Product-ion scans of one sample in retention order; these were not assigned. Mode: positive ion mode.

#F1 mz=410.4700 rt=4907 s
+++ (>33%): 216.9421 / 392.2618 / 393.2275. ++ (8-33%): 336.1532 / 350.2278 / 351.0998 / 352.2608 / 365.3094 / 369.1928 / 374.1790 / 375.2940. + (<8%): 123.0617 / 164.0451 / 267.0829 / 280.1401 / 297.0543 / 311.2155 / 349.2132 / 353.1555 / 368.3005.

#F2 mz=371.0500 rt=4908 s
+++ (>33%): 195.0361. ++ (8-33%): 116.9682 / 268.9503 / 310.9973 / 329.0079. + (<8%): 106.0865 / 118.9838 / 159.0150 / 161.0307 / 192.8976 / 252.9553 / 295.0021 / 353.0443 / 371.0552.

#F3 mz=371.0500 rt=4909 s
+++ (>33%): 259.1104 / 328.9750 / 353.1420. ++ (8-33%): 129.0168 / 147.0004 / 195.0149 / 241.1438 / 295.0078 / 310.9262 / 352.3485 / 355.1501. + (<8%): 106.0842 / 111.0646 / 237.2131 / 240.2657 / 255.1432 / 268.2287 / 268.9605 / 312.0162 / 313.0703 / 325.3083 / 330.0278.

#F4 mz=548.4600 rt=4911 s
+++ (>33%): 449.3972 / 530.5405 / 531.4781. ++ (8-33%): 305.1467 / 306.2239 / 418.3791 / 448.4437 / 474.4876 / 475.5756 / 485.0887 / 488.3315 / 489.4148 / 490.3076 / 491.1960 / 503.3113 / 506.5094 / 512.4979 / 513.4075 / 529.8533 / 539.8358. + (<8%): 387.2372 / 460.5267.

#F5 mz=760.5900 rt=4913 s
+++ (>33%): 183.9713. ++ (8-33%): 280.9752 / 282.0109 / 283.0003 / 431.1189 / 505.0896 / 742.6466 / 743.5822. + (<8%): 184.8860 / 355.1053 / 428.9433 / 430.1416 / 503.1191 / 504.0646 / 506.0519 / 619.6045 / 630.5613 / 661.6694 / 700.5010 / 702.7593 / 724.6088 / 741.7562.

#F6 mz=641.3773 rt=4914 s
+++ (>33%): 195.0381 / 583.4363 / 622.8988 / 623.5956 / 624.5674. ++ (8-33%): 283.3184 / 284.8423 / 311.2187 / 405.3696 / 447.4922 / 469.4157 / 511.4424 / 539.4506 / 553.3608 / 556.2029 / 565.5315 / 567.3533 / 580.7465 / 581.4916 / 582.5273 / 599.0748 / 605.5396.

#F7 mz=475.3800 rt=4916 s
+++ (>33%): 419.2554 / 457.4030 / 475.3753. ++ (8-33%): 141.0776 / 169.0786 / 238.0606 / 239.0867 / 289.0502 / 303.2091 / 307.2920 / 317.0775 / 363.3007 / 387.1989 / 415.2980 / 417.3749 / 439.4162 / 458.3837. + (<8%): 113.1449 / 148.9124 / 321.2530 / 327.2563 / 401.2913.

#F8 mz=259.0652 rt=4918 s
+++ (>33%): 217.0928 / 241.1595 / 242.1619. ++ (8-33%): 157.0051 / 175.1524 / 189.2000 / 199.0051 / 201.2463 / 203.1792 / 225.0335. + (<8%): 99.0519 / 137.1505 / 163.0875 / 177.1591 / 185.1614 / 202.0921 / 211.1736 / 212.1027 / 213.1570 / 226.1162 / 227.1183 / 231.0811.

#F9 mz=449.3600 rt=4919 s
+++ (>33%): 141.0602 / 142.0682 / 289.1325 / 290.1693 / 291.1332 / 309.1873 / 431.4088. ++ (8-33%): 100.1019 / 143.0869 / 308.2635 / 389.2796 / 413.4153 / 432.2801 / 433.2556. + (<8%): 148.9930 / 149.9952 / 151.0740 / 307.2957 / 375.3833 / 387.4661 / 391.3156 / 403.4446.

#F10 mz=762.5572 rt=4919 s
+++ (>33%): 100.1123 / 184.0734. ++ (8-33%): 551.3283 / 607.3917. + (<8%): 124.9999 / 185.0769 / 186.0779 / 495.2661 / 663.4553.

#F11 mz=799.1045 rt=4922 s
+++ (>33%): 739.4641 / 740.5823 / 780.8743 / 781.7417. ++ (8-33%): 184.0023 / 429.0533 / 547.4175 / 617.1328 / 657.6134 / 685.7460 / 711.8204 / 737.9701 / 741.5988 / 755.5503 / 782.5730. + (<8%): 411.1779 / 593.6920 / 601.5846 / 605.2251 / 625.3496 / 669.4430 / 723.9971.

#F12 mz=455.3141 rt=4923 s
+++ (>33%): 437.2696. ++ (8-33%): 209.0885 / 255.0433 / 267.1012 / 281.1586 / 315.1521 / 325.2142 / 329.1746 / 356.3278 / 367.2378 / 381.2868 / 383.1920 / 395.2256 / 397.2501 / 399.2270 / 409.2887 / 413.2310 / 438.2563. + (<8%): 213.0974 / 295.1124 / 377.2708 / 421.3040.

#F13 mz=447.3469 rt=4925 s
+++ (>33%): 141.0539 / 289.1000. ++ (8-33%): 85.1096 / 99.1096 / 307.1588. + (<8%): 148.9606 / 167.0466 / 287.9406 / 429.3481 / 431.0555.

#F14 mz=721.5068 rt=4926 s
+++ (>33%): 183.9696 / 661.5814 / 663.4391 / 703.5236. ++ (8-33%): 400.9820 / 419.3144 / 475.3988 / 485.4536 / 517.3517 / 531.3218 / 533.5101 / 535.5322 / 591.3606 / 605.4528 / 606.7972 / 633.4447 / 647.4603 / 664.3005 / 677.5697 / 685.7338 / 686.6610 / 704.6211.

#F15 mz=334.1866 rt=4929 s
+++ (>33%): 95.0859 / 97.0648 / 99.0445 / 109.0652 / 113.0603 / 123.0809 / 134.0933 / 138.0920 / 169.0872 / 274.1791 / 289.2295 / 316.1914 / 316.2250. ++ (8-33%): 93.0488 / 96.9824 / 143.0398 / 164.1497 / 288.0378 / 299.0770.

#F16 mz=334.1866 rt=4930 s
+++ (>33%): 101.1200 / 171.0577 / 316.2132 / 317.1432. ++ (8-33%): 97.0321 / 99.0869 / 109.0487 / 111.1316 / 113.0935 / 115.0783 / 123.1159 / 141.0991 / 148.9769 / 167.1360 / 169.0490 / 274.1567 / 276.2519 / 289.2069 / 298.3698 / 299.2286. + (<8%): 155.1195 / 204.1059.

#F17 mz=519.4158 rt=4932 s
+++ (>33%): 501.4827. ++ (8-33%): 403.4158 / 419.4721 / 420.5138 / 431.4310 / 445.3446 / 457.4858 / 459.4144 / 460.7321 / 461.5419 / 473.4813 / 483.4996 / 502.3376. + (<8%): 255.2250 / 267.2820 / 313.3105 / 371.2294 / 387.2534 / 405.4470 / 443.2434 / 475.6678 / 476.8997.

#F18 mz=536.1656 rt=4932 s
+++ (>33%): 149.0452 / 281.0518 / 299.0624 / 415.0375. ++ (8-33%): 167.0557 / 221.0849 / 223.0640 / 341.0190 / 344.9770 / 359.0294. + (<8%): 100.1123 / 147.0657 / 225.0434 / 239.0952 / 283.0295 / 320.9186 / 326.9666 / 355.0709 / 358.8462 / 417.8582 / 476.8711 / 503.1077.

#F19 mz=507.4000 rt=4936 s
+++ (>33%): 462.4195 / 489.3743. ++ (8-33%): 419.2689 / 447.3167 / 449.2755 / 449.9974 / 461.4490 / 471.4433 / 490.3715. + (<8%): 253.0360 / 319.1872 / 321.1414 / 377.2870 / 395.2455 / 407.2926 / 408.6786 / 433.2861 / 445.4200 / 448.4004 / 451.1523 / 463.3508 / 465.3955.

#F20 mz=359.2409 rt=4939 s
+++ (>33%): 341.3699 / 342.1764. ++ (8-33%): 109.0587 / 123.1644 / 137.1521 / 211.1392 / 219.1393 / 229.1739 / 248.9370 / 253.1605 / 271.1277 / 285.2430 / 299.1556 / 300.1236 / 303.2148 / 313.2731 / 314.2536 / 317.2783 / 318.0450 / 323.2480. + (<8%): 298.2688 / 316.2225.

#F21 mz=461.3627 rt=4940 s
+++ (>33%): 149.0235. ++ (8-33%): 100.1122 / 255.1210 / 387.1699. + (<8%): 101.1151 / 121.8925 / 171.9199 / 173.1418 / 183.9306 / 195.0987 / 237.1433 / 261.1717 / 269.1346 / 276.9767 / 284.8423 / 384.1512 / 389.2524 / 413.8976 / 424.6831 / 432.0625.

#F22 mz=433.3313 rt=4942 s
+++ (>33%): 127.0631 / 141.0747 / 275.0695 / 289.0763 / 320.9398 / 322.8981. ++ (8-33%): 85.1124 / 99.0928 / 148.9847 / 293.1433 / 307.1936 / 415.3620. + (<8%): 208.9839 / 211.0177 / 290.0318 / 318.9318 / 321.8630 / 324.0171 / 373.0821 / 397.2804 / 416.3271 / 424.8785.

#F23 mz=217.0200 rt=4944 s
+++ (>33%): 155.1003 / 157.0912 / 173.0837 / 175.9616 / 199.0226. ++ (8-33%): 129.0420 / 157.9926 / 175.1408 / 189.0499. + (<8%): 80.9943 / 100.9690 / 107.1197 / 115.0948 / 119.0541 / 133.0732 / 140.9429 / 147.0733 / 159.1245 / 161.0933 / 183.0996 / 185.1051 / 198.0459.

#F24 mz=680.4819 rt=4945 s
+++ (>33%): 662.4650. ++ (8-33%): 624.5341 / 627.0783 / 663.5479. + (<8%): 487.2260 / 519.3987 / 536.0344 / 551.3463 / 567.4165 / 568.3746 / 606.3644 / 608.5151 / 617.6599 / 619.5831 / 620.6189 / 621.6425 / 622.8394 / 623.7868 / 635.5535 / 636.6049 / 644.5520 / 645.5293.

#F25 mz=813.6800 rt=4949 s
+++ (>33%): 184.0078 / 795.7936. ++ (8-33%): 628.6440. + (<8%): 618.0215 / 619.0993 / 627.7589 / 630.7719 / 639.4927 / 672.7124 / 673.5863 / 674.7118 / 715.7240 / 725.4321 / 736.9999 / 739.7555 / 753.7096 / 754.6802 / 755.6920 / 756.7683 / 769.6849 / 795.0972 / 796.7866.

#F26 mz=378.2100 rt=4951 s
+++ (>33%): 360.2200 / 361.2268. ++ (8-33%): 99.0798 / 100.0705 / 111.0925 / 113.0590 / 114.9880 / 122.9897 / 195.1054 / 206.1200 / 248.2156 / 290.1953 / 318.1441 / 319.1162 / 320.2544 / 333.2657 / 336.1847 / 343.1612 / 350.2947 / 359.3593. + (<8%): 277.3187 / 285.0703.

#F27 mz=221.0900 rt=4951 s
+++ (>33%): 118.9839 / 161.0308 / 221.0879. ++ (8-33%): 104.9682 / 179.0414. + (<8%): 90.9525 / 102.9526 / 116.9683 / 132.9994 / 136.9945 / 160.9270 / 161.0960 / 179.1057 / 203.1797.

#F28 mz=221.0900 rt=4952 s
+++ (>33%): 203.1065. ++ (8-33%): 151.1455 / 161.0195 / 163.1594 / 165.0208 / 175.1796 / 177.1480 / 179.1561 / 193.0975 / 204.1072. + (<8%): 71.1038 / 119.0632 / 123.1052 / 133.1765 / 135.1140 / 137.9559 / 147.1194 / 149.1068 / 157.1083 / 162.0016 / 179.9573 / 185.2170.

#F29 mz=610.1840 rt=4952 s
+++ (>33%): 355.0703. ++ (8-33%): 149.0450 / 221.0845 / 239.0951 / 281.0516 / 283.2638 / 285.0100 / 299.0623 / 400.9854 / 415.0369. + (<8%): 100.1122 / 167.0556 / 225.0437 / 255.2344 / 266.9993 / 268.9818 / 311.2959 / 344.9774 / 359.0262 / 373.0811 / 418.9960 / 489.0559.

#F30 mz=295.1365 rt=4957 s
+++ (>33%): 237.0562 / 277.1920. ++ (8-33%): 123.1271 / 235.0843 / 249.1993 / 253.1301 / 259.2165 / 278.1928. + (<8%): 99.1094 / 135.1149 / 137.0690 / 149.1019 / 157.0468 / 179.1734 / 181.0942 / 183.1201 / 193.1252 / 207.1071 / 221.1469 / 238.0403 / 263.2837 / 267.2181.

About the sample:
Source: Mus musculus
Mass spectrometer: LTQ Orbitrap Velos
Sample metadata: time: 1 days; method: lipidomics LC-MS/MS positive mode, LTQ Orbitrap Velos; material: lung
Project: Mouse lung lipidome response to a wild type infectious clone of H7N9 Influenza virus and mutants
